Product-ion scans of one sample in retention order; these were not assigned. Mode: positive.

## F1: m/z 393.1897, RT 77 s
(148.966, 29)
(241.122, 10)
(255.139, 13)
(267.233, 10)
(268.164, 100)
(269.101, 24)
(295.119, 12)
(297.196, 11)
(335.140, 22)
(374.434, 14)
(375.301, 20)
(376.030, 10)
(376.865, 12)
(377.271, 24)

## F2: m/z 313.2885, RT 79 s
(133.116, 14)
(215.101, 16)
(222.059, 100)
(223.114, 54)
(238.092, 16)
(238.971, 15)
(240.991, 14)
(253.123, 18)
(267.156, 20)
(277.087, 17)
(293.967, 14)
(295.123, 41)
(296.084, 50)
(296.855, 25)

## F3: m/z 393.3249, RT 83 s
(134.086, 12)
(199.090, 11)
(251.138, 13)
(267.165, 31)
(268.145, 100)
(269.143, 44)
(270.108, 13)
(297.115, 19)
(335.102, 20)
(335.329, 23)
(373.986, 11)
(375.185, 21)
(376.114, 17)
(377.264, 22)

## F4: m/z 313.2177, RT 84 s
(109.129, 7)
(201.053, 7)
(221.178, 6)
(222.076, 100)
(223.027, 10)
(238.043, 8)
(238.743, 9)
(241.960, 11)
(267.205, 9)
(290.772, 7)
(293.262, 13)
(294.027, 21)
(295.159, 8)
(295.881, 7)

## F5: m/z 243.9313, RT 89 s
(123.990, 6)
(134.967, 10)
(165.053, 6)
(166.982, 5)
(170.022, 7)
(183.017, 100)
(184.036, 21)
(196.963, 8)
(200.096, 13)
(201.036, 9)
(215.066, 25)
(225.066, 10)
(239.914, 9)
(241.834, 7)

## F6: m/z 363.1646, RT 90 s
(160.897, 9)
(240.147, 10)
(275.111, 15)
(296.957, 73)
(298.046, 26)
(315.037, 22)
(327.260, 9)
(334.366, 11)
(336.803, 12)
(343.074, 11)
(344.204, 18)
(344.990, 100)
(345.210, 11)
(346.075, 40)

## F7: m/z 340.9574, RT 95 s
(149.071, 85)
(177.097, 73)
(187.125, 65)
(203.085, 42)
(232.992, 66)
(238.990, 45)
(243.291, 46)
(293.147, 41)
(297.099, 48)
(321.060, 100)
(321.326, 71)
(322.181, 56)
(323.120, 87)
(328.339, 53)

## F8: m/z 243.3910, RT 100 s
(103.116, 6)
(135.110, 21)
(136.960, 7)
(144.897, 5)
(155.084, 6)
(167.101, 4)
(183.017, 100)
(186.093, 5)
(197.001, 4)
(199.022, 10)
(200.991, 7)
(215.098, 31)
(225.127, 9)
(226.143, 5)

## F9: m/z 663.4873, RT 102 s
(495.240, 48)
(496.348, 23)
(551.278, 100)
(552.288, 30)
(592.128, 12)
(599.868, 12)
(607.275, 95)
(607.511, 16)
(608.284, 31)
(616.805, 9)
(624.273, 10)
(628.805, 9)
(644.012, 9)
(644.960, 9)

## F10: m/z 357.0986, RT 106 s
(133.022, 58)
(146.057, 63)
(166.067, 95)
(191.963, 85)
(193.039, 39)
(245.308, 47)
(247.168, 62)
(321.053, 40)
(337.123, 67)
(337.322, 61)
(338.138, 64)
(338.773, 81)
(339.042, 100)
(339.346, 95)

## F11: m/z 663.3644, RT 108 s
(334.096, 13)
(495.343, 18)
(496.080, 16)
(551.269, 100)
(552.312, 41)
(559.242, 11)
(600.275, 9)
(606.979, 11)
(607.281, 95)
(607.388, 18)
(608.248, 27)
(615.334, 11)
(643.812, 9)
(653.150, 12)

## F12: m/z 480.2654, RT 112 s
(253.084, 18)
(319.961, 18)
(388.993, 17)
(403.954, 18)
(419.835, 14)
(436.159, 19)
(439.054, 14)
(444.185, 22)
(445.200, 39)
(460.917, 14)
(461.798, 20)
(462.207, 100)
(463.258, 49)
(463.785, 18)

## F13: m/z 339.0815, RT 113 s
(170.980, 38)
(172.154, 26)
(186.888, 24)
(222.025, 37)
(225.918, 33)
(261.167, 32)
(265.195, 41)
(283.117, 28)
(298.128, 24)
(303.133, 22)
(309.041, 26)
(319.076, 100)
(320.045, 24)
(321.294, 46)

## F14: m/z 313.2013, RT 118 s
(109.077, 62)
(133.106, 62)
(221.959, 48)
(237.120, 42)
(266.084, 44)
(267.170, 47)
(277.106, 100)
(293.922, 47)
(295.089, 67)
(295.348, 55)
(296.118, 84)
(296.370, 46)
(298.709, 71)
(307.179, 34)

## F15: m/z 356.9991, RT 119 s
(146.044, 44)
(148.053, 34)
(166.076, 91)
(192.016, 63)
(243.051, 41)
(257.243, 35)
(265.175, 35)
(268.883, 42)
(320.959, 37)
(337.047, 66)
(337.283, 59)
(337.963, 55)
(339.123, 100)
(339.270, 54)

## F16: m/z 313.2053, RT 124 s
(109.127, 30)
(125.124, 31)
(145.071, 49)
(147.076, 26)
(149.832, 33)
(211.114, 46)
(252.011, 100)
(253.304, 27)
(257.141, 27)
(278.272, 32)
(279.089, 36)
(292.085, 26)
(295.137, 93)
(296.110, 53)

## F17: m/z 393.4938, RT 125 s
(169.128, 16)
(211.015, 18)
(241.037, 18)
(251.132, 15)
(267.116, 39)
(268.147, 100)
(269.078, 50)
(333.012, 17)
(335.085, 15)
(335.298, 18)
(375.054, 27)
(376.285, 39)
(377.189, 34)
(390.862, 18)

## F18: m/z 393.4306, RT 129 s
(199.042, 33)
(211.113, 14)
(251.101, 27)
(267.192, 29)
(268.116, 100)
(269.056, 27)
(291.103, 14)
(335.224, 24)
(348.272, 14)
(370.432, 28)
(374.935, 24)
(375.085, 21)
(376.068, 15)
(377.223, 33)

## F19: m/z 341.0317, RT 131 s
(121.116, 52)
(147.128, 85)
(205.050, 58)
(219.178, 49)
(237.059, 57)
(241.241, 61)
(271.147, 49)
(285.221, 69)
(297.128, 46)
(311.140, 54)
(321.170, 60)
(322.094, 100)
(324.011, 45)
(325.138, 88)

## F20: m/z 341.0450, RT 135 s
(121.093, 94)
(151.178, 51)
(189.139, 67)
(217.167, 53)
(225.068, 54)
(239.049, 46)
(255.290, 54)
(269.095, 47)
(277.165, 50)
(282.147, 78)
(308.095, 53)
(321.185, 88)
(322.121, 100)
(323.916, 58)

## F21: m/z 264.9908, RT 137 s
(114.126, 71)
(131.141, 29)
(135.147, 14)
(149.100, 40)
(163.035, 15)
(177.021, 15)
(189.048, 19)
(205.030, 15)
(205.970, 52)
(206.119, 14)
(229.081, 100)
(230.059, 19)
(245.141, 89)
(247.228, 65)

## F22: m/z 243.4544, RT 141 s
(134.929, 7)
(135.120, 9)
(141.104, 9)
(149.084, 6)
(173.095, 12)
(183.016, 100)
(183.147, 16)
(184.053, 8)
(186.928, 6)
(197.119, 6)
(199.168, 7)
(215.112, 28)
(216.054, 7)
(225.080, 19)

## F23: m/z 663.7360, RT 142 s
(336.002, 7)
(495.184, 21)
(496.224, 22)
(551.285, 46)
(552.321, 25)
(575.022, 7)
(602.806, 10)
(607.302, 100)
(608.234, 8)
(627.905, 12)
(644.644, 7)
(645.025, 8)
(648.272, 7)
(654.461, 7)

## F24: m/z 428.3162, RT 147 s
(310.072, 5)
(334.138, 3)
(363.967, 5)
(384.068, 3)
(392.035, 84)
(393.015, 28)
(403.692, 4)
(410.039, 100)
(411.020, 29)
(412.039, 4)

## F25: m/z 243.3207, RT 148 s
(157.991, 11)
(159.084, 5)
(169.005, 15)
(183.036, 100)
(196.897, 6)
(198.983, 6)
(205.053, 8)
(207.054, 12)
(210.996, 66)
(215.083, 44)
(225.005, 37)
(225.242, 6)
(227.993, 10)
(229.241, 8)

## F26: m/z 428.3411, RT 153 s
(310.088, 6)
(336.090, 5)
(338.163, 4)
(364.026, 12)
(392.029, 67)
(393.000, 19)
(393.936, 3)
(410.038, 100)
(411.058, 23)
(412.052, 4)

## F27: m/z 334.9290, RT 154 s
(151.036, 11)
(210.067, 6)
(222.873, 13)
(238.043, 6)
(278.990, 11)
(285.030, 5)
(290.017, 6)
(296.966, 44)
(299.077, 5)
(314.970, 19)
(315.162, 8)
(316.058, 20)
(316.987, 100)
(317.959, 15)

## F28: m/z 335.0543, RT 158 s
(211.944, 7)
(226.084, 6)
(235.947, 7)
(242.060, 7)
(251.945, 6)
(254.209, 5)
(278.027, 9)
(292.182, 8)
(296.984, 33)
(298.020, 16)
(314.940, 10)
(316.026, 9)
(316.953, 100)
(317.923, 18)

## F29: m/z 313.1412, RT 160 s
(123.082, 90)
(131.084, 50)
(159.153, 56)
(166.966, 60)
(173.053, 50)
(195.008, 68)
(212.966, 51)
(222.054, 60)
(242.963, 51)
(254.074, 100)
(257.077, 62)
(293.079, 50)
(295.139, 92)
(295.885, 87)

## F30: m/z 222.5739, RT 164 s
(103.018, 5)
(166.022, 35)
(178.116, 61)
(181.083, 10)
(185.114, 10)
(193.115, 13)
(195.084, 44)
(197.864, 14)
(203.102, 100)
(203.961, 10)
(204.120, 4)
(205.115, 37)

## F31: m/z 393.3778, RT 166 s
(251.242, 31)
(267.153, 68)
(268.160, 100)
(269.141, 62)
(281.058, 28)
(283.203, 21)
(335.100, 26)
(335.292, 34)
(367.244, 23)
(374.004, 23)
(375.050, 39)
(376.083, 21)
(376.312, 20)
(376.907, 25)

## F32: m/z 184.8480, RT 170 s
(109.115, 37)
(112.896, 17)
(123.027, 39)
(141.939, 100)
(143.896, 42)
(159.906, 25)
(165.050, 81)
(167.147, 57)

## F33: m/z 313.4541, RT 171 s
(159.022, 21)
(173.211, 23)
(188.045, 29)
(205.991, 25)
(239.150, 22)
(246.084, 20)
(253.027, 23)
(268.169, 22)
(277.142, 27)
(278.209, 22)
(286.960, 29)
(294.006, 45)
(295.143, 62)
(297.121, 100)

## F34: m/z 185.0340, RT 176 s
(109.113, 42)
(113.010, 15)
(141.079, 53)
(141.912, 75)
(156.927, 19)
(165.042, 100)
(167.045, 92)

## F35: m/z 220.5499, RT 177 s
(101.010, 8)
(140.990, 18)
(145.959, 30)
(161.053, 26)
(173.053, 14)
(177.052, 17)
(179.084, 100)
(202.050, 11)
(202.871, 27)
(203.091, 30)

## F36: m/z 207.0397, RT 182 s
(144.928, 6)
(145.959, 15)
(148.116, 9)
(150.147, 4)
(177.084, 7)
(186.905, 31)
(188.006, 16)
(189.051, 100)

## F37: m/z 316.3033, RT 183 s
(102.123, 100)
(123.106, 19)
(128.032, 4)
(133.064, 6)
(156.162, 7)
(241.116, 4)
(257.101, 7)
(260.926, 7)
(271.016, 5)
(296.113, 4)
(297.008, 16)
(298.019, 10)
(299.075, 16)
(299.891, 6)

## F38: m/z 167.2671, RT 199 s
(109.116, 70)
(139.085, 100)

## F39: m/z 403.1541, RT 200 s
(268.990, 26)
(283.035, 7)
(310.210, 6)
(311.032, 7)
(311.987, 5)
(329.034, 8)
(339.026, 6)
(341.088, 7)
(356.981, 11)
(357.911, 6)
(367.031, 15)
(384.135, 15)
(384.985, 100)
(386.037, 19)

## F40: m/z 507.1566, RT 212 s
(247.206, 13)
(264.990, 100)
(378.991, 13)
(445.191, 11)
(447.959, 14)
(461.867, 18)
(464.085, 10)
(464.929, 10)
(466.022, 14)
(476.804, 13)
(487.878, 21)
(489.199, 40)
(490.047, 28)
(498.398, 10)

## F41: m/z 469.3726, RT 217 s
(214.069, 27)
(215.042, 13)
(220.066, 12)
(232.085, 28)
(283.058, 30)
(284.014, 6)
(323.112, 35)
(324.120, 9)
(340.087, 6)
(434.120, 21)
(435.162, 7)
(451.169, 99)
(452.157, 100)
(453.111, 30)

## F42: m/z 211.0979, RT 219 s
(138.147, 4)
(151.094, 10)
(153.990, 10)
(154.982, 15)
(167.027, 86)
(169.017, 100)
(175.928, 8)
(177.011, 6)
(181.069, 12)
(183.182, 18)
(185.928, 5)
(191.023, 18)
(192.918, 21)
(193.136, 8)

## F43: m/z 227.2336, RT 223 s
(100.081, 4)
(152.978, 3)
(164.022, 3)
(165.060, 18)
(167.051, 72)
(182.978, 100)
(207.932, 4)
(209.215, 3)

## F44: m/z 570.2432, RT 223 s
(418.011, 4)
(445.081, 7)
(462.027, 6)
(463.079, 16)
(489.973, 14)
(506.051, 10)
(506.991, 8)
(507.960, 100)
(508.923, 24)
(533.941, 20)
(534.981, 6)
(551.013, 5)
(551.962, 37)
(552.229, 4)

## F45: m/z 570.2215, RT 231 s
(325.971, 7)
(463.065, 54)
(464.040, 18)
(464.995, 11)
(489.913, 10)
(506.028, 10)
(506.894, 8)
(507.925, 100)
(508.953, 28)
(533.939, 26)
(550.980, 6)
(551.950, 62)
(552.375, 8)
(552.979, 19)

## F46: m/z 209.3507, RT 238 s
(119.124, 4)
(121.073, 5)
(135.078, 5)
(137.076, 9)
(147.067, 8)
(149.048, 16)
(150.130, 7)
(151.147, 10)
(153.075, 7)
(161.118, 26)
(163.047, 8)
(167.044, 100)
(178.892, 7)
(189.102, 50)

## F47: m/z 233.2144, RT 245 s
(123.952, 35)
(147.021, 41)
(148.928, 40)
(157.053, 38)
(162.053, 100)
(163.135, 6)
(191.085, 35)

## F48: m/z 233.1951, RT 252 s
(140.043, 26)
(145.033, 16)
(149.031, 18)
(156.988, 21)
(162.084, 16)
(173.058, 19)
(174.965, 100)
(185.959, 13)
(187.019, 27)
(191.023, 77)
(203.004, 31)
(214.053, 29)
(214.995, 32)
(215.213, 16)

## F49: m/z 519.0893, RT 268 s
(270.934, 100)
(271.955, 15)
(277.047, 5)
(309.106, 5)
(458.943, 5)
(459.203, 7)
(483.050, 6)
(489.191, 6)
(496.013, 6)
(499.230, 7)
(500.009, 10)
(501.029, 13)
(502.103, 12)
(503.190, 45)

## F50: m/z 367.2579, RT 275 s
(316.997, 50)
(317.983, 10)
(334.968, 100)
(335.962, 20)
(348.983, 14)
(350.015, 3)

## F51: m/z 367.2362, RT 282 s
(316.982, 58)
(317.991, 9)
(334.973, 100)
(335.981, 18)
(348.982, 13)

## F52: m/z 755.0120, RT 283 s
(389.000, 56)
(389.941, 10)
(517.936, 60)
(518.967, 19)
(519.941, 10)
(520.901, 100)
(521.922, 45)
(522.907, 41)
(523.919, 11)
(709.217, 14)
(709.384, 14)
(710.336, 11)
(710.874, 9)
(711.843, 8)

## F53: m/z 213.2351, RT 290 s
(139.052, 64)
(163.060, 27)
(167.084, 17)
(169.063, 5)
(195.062, 100)

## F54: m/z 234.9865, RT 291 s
(157.147, 12)
(190.960, 100)
(191.229, 5)
(199.130, 23)
(201.021, 3)
(215.021, 6)
(216.069, 12)

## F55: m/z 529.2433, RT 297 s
(286.964, 9)
(319.010, 20)
(391.092, 11)
(407.025, 13)
(419.003, 17)
(423.069, 15)
(449.038, 10)
(450.997, 100)
(451.962, 19)
(460.958, 13)
(467.059, 13)
(493.000, 27)
(511.009, 63)
(511.994, 12)

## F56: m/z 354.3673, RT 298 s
(103.063, 12)
(131.030, 20)
(162.965, 4)
(206.034, 100)
(207.034, 28)
(212.979, 3)
(335.085, 4)
(337.081, 4)

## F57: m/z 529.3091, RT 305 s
(319.060, 14)
(423.099, 10)
(451.049, 42)
(452.069, 17)
(455.942, 33)
(467.988, 11)
(470.988, 73)
(484.000, 8)
(486.996, 100)
(492.963, 12)
(511.040, 44)
(511.980, 30)
(512.293, 9)
(512.963, 39)

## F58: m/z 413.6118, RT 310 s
(248.945, 4)
(250.968, 62)
(251.981, 7)
(339.006, 4)
(364.013, 3)
(367.012, 5)
(371.032, 8)
(384.007, 4)
(395.010, 100)
(396.047, 22)
(397.036, 5)

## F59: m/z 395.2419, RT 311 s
(268.133, 10)
(335.079, 8)
(339.001, 100)
(340.015, 21)
(351.021, 46)
(352.007, 15)
(363.017, 27)
(363.978, 22)
(364.972, 7)
(367.017, 67)
(368.019, 23)
(376.231, 6)
(377.076, 21)
(378.050, 10)

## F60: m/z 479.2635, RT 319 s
(419.038, 36)
(420.026, 5)
(460.194, 12)
(461.011, 100)
(462.059, 26)
(463.007, 11)

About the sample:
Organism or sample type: Fungi
MS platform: amaZon X
Preparation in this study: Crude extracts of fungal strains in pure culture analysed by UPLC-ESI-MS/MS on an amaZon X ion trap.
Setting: root endosphere isolate
Material: crude extract of pure fungal culture
Method: UPLC-ESI-MS/MS, amaZon X
Title: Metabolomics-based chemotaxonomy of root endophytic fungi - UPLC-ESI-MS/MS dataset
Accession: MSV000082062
